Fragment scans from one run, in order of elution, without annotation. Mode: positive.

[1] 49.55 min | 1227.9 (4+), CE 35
[822.5,25],[823.4,15],[833.5,11],[877.7,18],[886.7,12],[922.2,12],[951.2,11],[1016.8,18],[1022.5,12],[1040.5,17],[1065.4,14],[1111.4,14],[1132.6,12],[1146.5,12],[1180.4,15],[1202.6,10],[1209.8,13],[1210.6,16],[1253.0,18],[1309.5,24],[1330.1,11],[1344.7,21],[1345.4,33],[1384.0,13],[1479.4,20],[1482.8,27],[1500.8,13],[1524.3,21],[1533.4,34],[1555.2,60],[1559.6,20],[1569.2,100],[1588.2,24],[1632.7,77],[1633.5,54],[1643.8,29]

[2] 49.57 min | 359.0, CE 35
[268.1,5],[269.1,12],[270.1,21],[271.1,9],[287.9,4],[315.2,4],[316.6,4],[318.0,5],[323.1,4],[327.1,5],[341.0,100],[342.1,8],[344.6,3],[358.9,5]

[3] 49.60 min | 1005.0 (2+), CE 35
[488.4,23],[624.4,22],[688.5,21],[795.3,23],[836.5,21],[882.5,19],[905.4,23],[909.8,20],[915.4,42],[938.1,21],[939.5,76],[945.6,24],[946.3,18],[948.1,24],[949.3,18],[955.6,42],[959.2,35],[960.0,35],[966.6,34],[977.4,52],[978.2,21],[978.9,33],[982.6,20],[987.0,100],[987.7,86],[988.6,19],[990.7,18],[1014.4,24],[1058.7,19],[1077.2,37],[1115.6,18],[1127.8,29],[1128.8,16],[1228.4,20],[1291.5,24],[1404.4,17]

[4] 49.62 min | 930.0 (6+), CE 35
[758.6,64],[759.6,31],[845.4,22],[854.4,26],[858.4,24],[882.3,16],[896.5,21],[897.5,16],[900.2,46],[903.8,100],[906.9,17],[907.6,31],[911.2,29],[912.2,16],[943.5,40],[960.9,74],[968.6,30],[972.9,30],[1016.9,16],[1018.6,16],[1037.4,19],[1110.7,18],[1133.5,38],[1138.0,19],[1138.9,46],[1144.4,34],[1161.9,26],[1176.7,16],[1181.8,17],[1182.9,22],[1183.6,20],[1201.0,77],[1205.3,50],[1205.9,33],[1297.1,28],[1297.7,16]

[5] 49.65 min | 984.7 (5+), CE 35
[588.4,5],[871.1,4],[910.7,5],[911.8,7],[927.7,11],[928.6,5],[932.4,93],[933.3,9],[943.2,7],[946.4,5],[953.0,4],[957.4,9],[966.7,7],[967.8,16],[968.7,8],[1007.9,7],[1013.4,18],[1051.3,10],[1080.3,38],[1081.2,6],[1094.5,7],[1113.0,9],[1113.9,6],[1156.0,9],[1176.4,7],[1177.5,10],[1179.3,5],[1193.5,22],[1194.6,9],[1197.7,9],[1199.0,4],[1236.5,5],[1237.2,8],[1238.1,5],[1242.3,22],[1243.1,100]

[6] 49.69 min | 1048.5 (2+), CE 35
[423.3,27],[494.2,33],[736.6,26],[801.4,50],[802.5,15],[865.5,38],[912.4,13],[930.4,51],[966.5,88],[967.4,33],[989.8,12],[1017.3,25],[1030.4,14],[1079.8,24],[1112.8,17],[1130.7,27],[1166.7,85],[1167.7,29],[1205.5,12],[1213.3,13],[1213.9,14],[1231.4,20],[1295.7,100],[1296.7,34],[1408.8,56],[1409.7,13],[1489.5,23],[1536.8,40],[1584.6,17],[1602.8,34],[1655.8,19],[1673.8,67],[1674.8,27],[1836.7,26],[1837.7,35],[1949.6,20]

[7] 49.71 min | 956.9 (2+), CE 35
[656.3,7],[727.4,9],[745.4,28],[754.4,8],[755.4,20],[777.6,9],[811.0,11],[840.4,7],[841.3,10],[851.9,12],[855.3,17],[858.5,30],[862.1,7],[869.2,24],[881.8,17],[882.4,13],[890.6,23],[891.2,100],[939.1,33],[940.1,19],[1038.4,22],[1044.5,21],[1045.7,7],[1055.4,17],[1080.3,7],[1151.3,12],[1158.5,18],[1168.5,28],[1257.7,10],[1296.7,9],[1424.5,13],[1524.8,7],[1620.7,21],[1638.6,34],[1639.4,7],[1709.6,20]

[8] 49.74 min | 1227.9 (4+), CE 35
[544.5,30],[707.7,33],[829.5,34],[840.8,49],[885.7,33],[889.7,42],[914.8,87],[1014.7,36],[1048.8,40],[1096.5,65],[1099.5,34],[1100.6,34],[1140.3,52],[1145.6,35],[1157.0,29],[1176.0,33],[1188.7,35],[1209.7,79],[1210.9,100],[1271.9,48],[1273.1,35],[1290.9,39],[1329.1,38],[1344.7,42],[1368.4,37],[1387.6,50],[1415.0,36],[1483.0,88],[1520.1,51],[1554.7,49],[1560.9,33],[1567.1,33],[1588.1,74],[1589.4,36],[1633.0,64],[1643.8,33]

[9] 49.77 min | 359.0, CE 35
[213.2,8],[231.3,4],[245.1,4],[265.2,5],[267.9,11],[268.9,15],[270.1,31],[271.0,12],[288.2,5],[301.0,4],[313.2,7],[314.5,4],[317.8,8],[322.9,5],[327.0,12],[338.1,4],[340.5,45],[341.1,100],[342.1,8],[343.1,5]

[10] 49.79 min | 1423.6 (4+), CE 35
[539.1,13],[893.3,14],[992.0,13],[997.4,27],[1074.3,20],[1136.8,20],[1232.5,14],[1249.0,15],[1260.9,36],[1266.1,15],[1286.3,33],[1305.5,22],[1350.1,18],[1350.9,19],[1352.2,15],[1359.9,16],[1369.0,25],[1369.9,21],[1376.2,15],[1378.8,34],[1385.2,18],[1390.7,100],[1394.5,31],[1402.0,37],[1405.6,19],[1406.2,12],[1408.4,13],[1480.5,24],[1531.8,29],[1576.7,13],[1630.2,13],[1643.5,13],[1703.5,27],[1748.9,14],[1780.1,17],[1930.6,14]

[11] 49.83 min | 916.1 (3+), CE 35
[288.3,3],[416.4,9],[544.4,8],[664.5,3],[878.3,3],[897.6,4],[992.5,6],[1042.3,4],[1043.7,4],[1102.3,21],[1120.6,5],[1140.5,3],[1166.3,9],[1211.9,4],[1230.1,17],[1230.8,7],[1278.0,5],[1286.3,6],[1286.9,100],[1319.7,3],[1432.6,6]

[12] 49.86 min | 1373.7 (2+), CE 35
[785.6,16],[914.6,34],[975.7,12],[1043.7,69],[1044.5,12],[1103.0,14],[1156.7,53],[1174.3,13],[1191.7,27],[1192.6,15],[1227.8,42],[1314.8,100],[1315.8,27],[1319.7,12],[1320.6,13],[1334.2,12],[1353.8,15],[1356.5,15],[1427.9,34],[1428.7,20],[1432.7,30],[1501.6,14],[1555.9,63],[1556.8,14],[1590.9,20],[1612.8,11],[1626.9,61],[1628.1,20],[1703.8,26],[1708.7,17],[1738.2,12],[1755.0,63],[1756.1,23],[1868.2,32],[1869.3,11],[1996.2,16]

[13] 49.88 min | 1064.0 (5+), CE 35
[515.3,7],[758.1,4],[893.9,5],[1002.9,5],[1007.5,5],[1008.6,5],[1015.7,8],[1023.6,5],[1027.2,7],[1027.9,9],[1033.9,48],[1036.8,5],[1045.9,9],[1047.2,11],[1051.8,5],[1139.1,5],[1157.9,19],[1158.6,9],[1174.9,6],[1179.7,63],[1189.8,5],[1196.9,7],[1197.6,9],[1201.4,100],[1205.9,8],[1226.5,5],[1234.4,7],[1243.5,5],[1264.4,6],[1268.5,13],[1328.9,4],[1332.0,4],[1380.6,6],[1387.1,5],[1429.2,4],[1464.8,4]

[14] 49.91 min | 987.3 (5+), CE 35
[848.3,6],[898.4,5],[911.3,10],[927.5,7],[932.4,52],[933.4,4],[953.5,5],[958.5,5],[960.0,4],[968.0,21],[969.6,6],[1007.5,8],[1014.1,8],[1024.5,6],[1038.6,5],[1051.4,8],[1068.0,6],[1074.8,5],[1076.5,4],[1080.3,35],[1081.2,4],[1113.1,9],[1113.9,11],[1124.9,5],[1156.2,13],[1177.0,7],[1180.9,6],[1189.4,6],[1190.4,6],[1207.5,12],[1208.7,12],[1236.5,5],[1237.4,7],[1242.9,100],[1243.9,6],[1435.1,5]

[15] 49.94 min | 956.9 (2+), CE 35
[534.2,18],[686.6,47],[690.5,19],[714.8,29],[777.3,49],[778.3,41],[781.8,19],[881.6,24],[882.3,19],[883.5,35],[890.8,91],[891.8,20],[894.7,23],[895.8,21],[906.5,26],[915.0,56],[920.4,59],[926.6,30],[929.3,36],[930.8,21],[932.8,28],[934.2,32],[936.5,48],[937.8,58],[938.9,100],[939.6,33],[941.8,71],[1006.1,23],[1072.5,18],[1080.0,26],[1165.6,23],[1166.6,21],[1221.4,39],[1292.7,18],[1433.7,31],[1451.8,22]

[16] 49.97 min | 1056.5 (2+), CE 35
[423.3,14],[494.2,13],[607.5,11],[704.4,10],[736.4,9],[753.6,10],[799.5,9],[817.4,38],[865.5,22],[927.0,10],[928.5,9],[946.4,27],[966.6,50],[967.5,18],[1024.8,16],[1033.5,14],[1038.4,11],[1039.3,8],[1079.7,12],[1128.3,10],[1146.6,26],[1166.7,70],[1167.8,18],[1277.7,15],[1295.7,100],[1296.7,33],[1408.8,29],[1505.5,10],[1536.7,12],[1618.5,16],[1620.0,11],[1684.5,10],[1689.8,21],[1690.8,14],[1852.8,19],[1853.8,9]

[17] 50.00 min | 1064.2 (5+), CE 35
[639.8,19],[707.6,15],[897.5,10],[920.9,14],[987.2,12],[1004.6,12],[1010.1,11],[1014.9,16],[1025.0,25],[1029.5,14],[1034.0,45],[1035.1,12],[1036.3,31],[1036.9,15],[1037.8,18],[1043.4,14],[1046.0,45],[1046.9,14],[1129.7,16],[1158.0,61],[1164.0,10],[1176.7,13],[1179.4,85],[1184.4,10],[1192.9,14],[1196.7,73],[1201.2,100],[1202.0,34],[1208.9,20],[1215.7,18],[1270.6,23],[1293.6,14],[1297.0,13],[1379.7,10],[1435.9,16],[1649.3,15]

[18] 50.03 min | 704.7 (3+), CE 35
[423.4,38],[424.4,17],[494.4,16],[548.3,12],[575.5,14],[591.1,17],[607.9,13],[611.2,14],[616.7,14],[624.7,14],[637.0,21],[639.4,12],[640.4,18],[644.4,15],[645.2,11],[646.2,16],[669.3,17],[679.4,19],[686.2,77],[687.2,84],[693.0,71],[737.6,11],[753.4,17],[810.0,29],[836.7,16],[844.6,11],[845.5,100],[846.2,23],[865.6,14],[926.7,46],[927.5,16],[967.7,14],[983.4,21],[984.0,15],[1015.5,13],[1146.7,16]

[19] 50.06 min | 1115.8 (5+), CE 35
[845.8,31],[933.4,32],[959.1,43],[960.1,37],[963.7,62],[1024.5,42],[1054.0,37],[1055.0,42],[1055.9,61],[1061.2,38],[1095.0,43],[1097.6,56],[1099.1,48],[1100.2,98],[1103.4,100],[1160.8,47],[1175.4,69],[1178.2,37],[1183.6,32],[1198.3,40],[1204.6,33],[1207.0,52],[1210.2,38],[1225.5,43],[1228.1,80],[1229.4,43],[1241.1,37],[1249.2,41],[1258.0,44],[1266.5,34],[1269.6,38],[1274.7,32],[1284.9,46],[1309.0,35],[1343.6,54],[1442.0,40]

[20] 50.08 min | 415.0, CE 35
[327.0,100],[344.7,11],[396.1,7],[397.2,14],[399.1,6]

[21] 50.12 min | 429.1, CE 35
[318.9,6],[341.0,100],[358.6,9],[411.1,8]

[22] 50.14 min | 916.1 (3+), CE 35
[416.5,6],[527.5,3],[544.4,7],[657.5,3],[664.3,4],[717.1,5],[754.5,3],[786.5,4],[787.7,4],[852.0,3],[855.9,5],[857.0,4],[859.0,6],[877.9,4],[879.4,3],[882.7,4],[883.6,4],[886.1,3],[897.8,10],[899.0,4],[992.4,10],[1012.5,4],[1026.6,3],[1043.7,5],[1073.3,4],[1102.0,13],[1102.7,4],[1120.4,3],[1166.0,7],[1230.4,28],[1287.0,100],[1432.4,7],[1590.7,4]

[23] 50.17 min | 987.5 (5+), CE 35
[750.8,6],[848.0,7],[893.9,5],[908.2,6],[910.9,14],[923.3,6],[928.3,14],[932.4,96],[933.5,6],[946.3,12],[960.2,12],[963.1,6],[965.5,6],[967.9,27],[969.8,8],[972.6,5],[1013.8,23],[1051.5,18],[1074.2,9],[1075.9,5],[1076.8,5],[1080.3,43],[1081.1,15],[1113.6,13],[1125.5,6],[1181.3,6],[1189.5,5],[1190.6,9],[1201.5,7],[1207.3,12],[1208.2,7],[1209.6,8],[1210.5,6],[1236.8,18],[1242.6,100],[1243.3,35]

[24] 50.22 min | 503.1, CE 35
[221.1,10],[265.1,5],[281.0,100],[298.3,5],[298.9,4],[341.1,8],[415.1,25],[443.1,5],[457.1,5],[465.2,3],[467.0,5],[483.0,9],[484.2,10],[485.0,27],[485.9,4]

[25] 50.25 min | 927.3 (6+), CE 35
[714.6,16],[758.5,37],[762.2,13],[780.3,51],[836.8,16],[845.5,18],[854.2,18],[858.6,27],[875.4,17],[882.1,31],[900.2,16],[904.0,50],[911.3,24],[943.9,15],[957.5,21],[964.1,21],[968.6,38],[973.0,20],[991.9,17],[996.8,24],[1001.4,30],[1008.5,21],[1009.4,20],[1090.3,20],[1110.8,49],[1129.8,48],[1138.5,39],[1144.2,28],[1144.8,23],[1157.9,55],[1179.7,38],[1182.1,24],[1196.9,45],[1201.4,100],[1220.5,14],[1296.8,24]

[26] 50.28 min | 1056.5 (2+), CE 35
[494.2,14],[704.1,14],[753.8,11],[810.5,9],[817.3,46],[865.6,21],[928.4,13],[946.3,23],[947.7,8],[963.9,15],[966.6,40],[967.6,15],[1015.5,8],[1024.6,10],[1038.6,13],[1039.4,14],[1079.7,9],[1111.2,9],[1128.5,8],[1146.6,11],[1162.7,9],[1166.7,73],[1167.8,18],[1247.8,13],[1295.7,100],[1296.8,32],[1408.9,16],[1409.9,15],[1536.8,19],[1618.5,10],[1671.7,12],[1672.8,12],[1683.6,10],[1689.8,21],[1852.9,13],[1853.9,13]

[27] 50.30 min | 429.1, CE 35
[319.0,5],[341.0,100],[358.0,4],[358.8,6],[410.3,4],[411.1,9]

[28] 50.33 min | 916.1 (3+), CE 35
[416.3,11],[544.1,4],[544.8,4],[615.5,3],[776.3,3],[785.7,3],[802.1,4],[835.1,4],[851.6,5],[856.9,5],[858.8,4],[869.3,4],[887.0,3],[895.7,7],[897.3,4],[898.2,13],[899.5,4],[992.4,5],[1027.6,5],[1099.7,4],[1102.2,18],[1120.6,4],[1140.6,7],[1152.9,3],[1166.3,15],[1191.4,5],[1229.9,12],[1230.6,15],[1277.7,3],[1278.3,4],[1287.0,100],[1288.0,5],[1339.9,3],[1432.7,7],[1433.4,3],[1590.9,4]

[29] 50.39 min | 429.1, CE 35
[318.9,5],[341.1,100],[358.0,6],[358.8,6],[411.1,9]

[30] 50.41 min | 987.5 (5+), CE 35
[532.4,6],[848.2,12],[873.1,6],[898.3,7],[911.4,18],[928.1,10],[932.4,100],[933.8,16],[951.2,6],[967.6,23],[968.8,16],[969.6,8],[975.7,6],[1007.6,11],[1013.5,20],[1014.1,8],[1038.2,7],[1040.3,6],[1051.5,16],[1080.4,35],[1081.3,7],[1113.4,23],[1172.5,8],[1176.8,6],[1189.9,9],[1201.3,14],[1206.8,6],[1207.5,13],[1208.5,7],[1209.5,7],[1210.5,8],[1236.6,11],[1237.6,14],[1242.5,44],[1243.2,58],[1246.1,6]

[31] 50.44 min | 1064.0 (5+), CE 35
[515.3,10],[602.3,12],[689.2,8],[821.0,7],[897.1,9],[945.0,7],[978.5,10],[981.0,8],[1005.0,8],[1006.1,7],[1013.0,10],[1018.6,10],[1019.4,9],[1020.2,7],[1026.9,9],[1029.6,7],[1034.1,15],[1035.2,22],[1041.4,8],[1045.7,24],[1046.7,10],[1089.7,8],[1129.6,14],[1158.1,18],[1179.6,50],[1185.2,9],[1193.3,7],[1196.9,23],[1201.2,100],[1202.4,10],[1240.7,8],[1268.6,36],[1294.1,14],[1298.0,9],[1364.4,11],[1715.0,7]

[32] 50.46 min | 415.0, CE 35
[326.9,100],[344.7,9],[396.3,6],[397.1,15],[399.2,4]

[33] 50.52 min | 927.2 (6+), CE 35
[758.5,39],[762.0,21],[780.1,63],[836.9,21],[854.1,48],[858.5,70],[877.9,19],[882.2,38],[900.3,24],[903.9,53],[904.7,32],[909.5,26],[911.1,23],[912.8,21],[959.4,19],[964.2,19],[968.4,54],[972.9,33],[976.6,19],[992.8,17],[996.2,17],[1001.5,28],[1008.9,28],[1029.3,21],[1057.7,22],[1129.5,31],[1130.2,21],[1138.7,57],[1144.4,51],[1153.5,26],[1157.7,45],[1179.9,21],[1182.1,33],[1196.9,29],[1201.4,100],[1296.7,19]

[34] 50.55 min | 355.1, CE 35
[267.0,100],[285.0,14],[337.0,5],[339.2,4]

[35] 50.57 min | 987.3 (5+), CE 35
[890.0,7],[911.4,18],[927.7,13],[928.7,16],[932.4,81],[933.0,29],[936.0,7],[946.2,7],[947.1,7],[951.3,9],[959.7,6],[960.8,9],[967.9,14],[968.9,9],[975.7,9],[1013.6,13],[1045.3,6],[1051.1,23],[1051.9,12],[1074.8,11],[1080.2,28],[1080.8,27],[1094.5,9],[1107.8,13],[1113.4,22],[1189.6,6],[1191.6,7],[1201.4,14],[1207.5,23],[1208.6,8],[1209.6,7],[1210.5,12],[1237.1,14],[1242.8,100],[1243.5,51],[1280.3,7]

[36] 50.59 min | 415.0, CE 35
[327.1,100],[344.8,8],[396.2,7],[397.1,13],[399.1,6]

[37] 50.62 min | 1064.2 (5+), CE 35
[602.2,7],[774.0,7],[817.3,21],[881.9,7],[895.9,10],[968.6,8],[1025.9,16],[1027.8,10],[1029.0,10],[1032.8,8],[1034.2,17],[1035.0,9],[1041.6,18],[1042.4,13],[1043.7,13],[1045.5,18],[1046.6,28],[1086.0,8],[1135.1,7],[1175.0,13],[1179.5,82],[1180.4,12],[1201.4,100],[1264.8,15],[1299.1,13],[1310.9,14],[1311.9,16],[1342.1,19],[1350.8,7],[1375.2,8],[1417.8,7],[1453.7,10],[1519.8,7],[1523.9,10],[1551.5,8],[1621.7,9]

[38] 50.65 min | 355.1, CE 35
[267.0,100],[285.0,15],[337.1,5],[339.0,3]

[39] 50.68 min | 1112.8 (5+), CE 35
[836.4,19],[932.6,33],[958.9,56],[1035.7,25],[1045.7,43],[1052.9,51],[1065.7,19],[1066.6,25],[1075.4,22],[1090.5,26],[1094.2,24],[1096.4,38],[1162.8,20],[1167.3,29],[1171.6,60],[1191.6,21],[1196.3,66],[1201.3,29],[1202.2,21],[1220.6,27],[1225.0,100],[1225.8,30],[1249.3,32],[1258.7,21],[1265.9,39],[1275.6,24],[1296.7,20],[1314.9,19],[1332.2,21],[1334.8,32],[1338.1,21],[1343.3,62],[1344.0,30],[1437.8,74],[1438.4,33],[1556.1,20]

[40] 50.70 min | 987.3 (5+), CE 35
[848.1,10],[895.8,5],[902.8,7],[911.1,18],[927.9,9],[928.5,8],[932.4,78],[956.4,7],[959.7,5],[962.9,4],[965.8,14],[967.5,25],[968.2,12],[969.0,11],[969.9,8],[1013.3,11],[1014.2,4],[1051.3,10],[1080.1,38],[1091.1,5],[1096.5,5],[1113.3,13],[1155.9,12],[1171.5,5],[1180.8,6],[1189.7,13],[1190.6,6],[1200.0,4],[1201.1,14],[1204.7,4],[1207.3,11],[1208.5,5],[1215.1,4],[1231.3,4],[1236.8,19],[1242.7,100]

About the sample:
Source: Homo sapiens
MS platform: Thermo LTQ XL
Sample: treatment: exercise on treadmill; method: gel loaded with 2ug_Protein; material: sweat; fraction: gel slice A; chromatography: Reversed phase; Easy-Spray PepMap 50µm x 150µm, 100Å, 2µm
Study: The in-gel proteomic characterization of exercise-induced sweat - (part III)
